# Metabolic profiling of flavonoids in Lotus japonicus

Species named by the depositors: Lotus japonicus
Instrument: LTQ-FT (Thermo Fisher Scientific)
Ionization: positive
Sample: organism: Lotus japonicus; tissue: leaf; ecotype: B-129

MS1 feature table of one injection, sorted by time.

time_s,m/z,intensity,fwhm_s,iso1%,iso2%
400,649.2183,2.8e4,6,29,-
400,846.3076,2.6e4,9,37,-
400,509.1474,2.4e4,6,19,-
400,487.1655,2.2e4,7,-,-
400,687.1738,2.0e4,6,-,-
400,851.2631,1.8e4,8,39,-
400,828.2974,1.8e4,6,-,-
400,671.2001,1.8e4,7,19,-
400,363.0686,1.4e4,7,-,-
400,1008.3594,1.4e4,7,49,-
400,261.1019,1.2e4,10,16,-
400,1027.3772,1.0e4,11,45,-
400,1029.2891,9.5e3,8,42,26
400,849.2262,8.2e3,7,-,-
400,504.1832,7.9e3,7,-,-
401,867.2371,1.8e4,9,38,-
401,365.0995,1.3e4,6,-,-
401,527.1484,1.1e4,11,-,-
401,1188.4227,9.7e3,8,-,-
401,990.3491,8.0e3,5,-,-
402,503.2081,2.6e4,7,16,-
402,706.1879,1.5e4,9,-,-
402,446.1867,1.4e4,7,-,-
402,667.2286,8.9e3,7,-,-
402,271.5663,7.5e3,11,-,-
403,1026.3705,2.0e4,11,-,-
403,366.1087,1.2e4,17,-,-
403,609.2234,1.1e4,6,-,-
403,776.2335,7.8e3,9,-,-
403,1047.2987,7.6e3,10,54,-
404,569.2284,1.3e4,5,-,-
404,883.2566,8.5e3,12,-,-
404,749.2815,8.3e3,7,-,-
404,864.3186,7.9e3,12,-,-
404,876.2735,7.8e3,13,-,-
405,712.1988,1.9e4,14,-,-
405,785.2388,1.6e4,6,66,-
405,614.1811,1.4e4,7,54,-
405,547.1979,1.2e4,6,-,-
405,696.2237,9.5e3,7,-,-
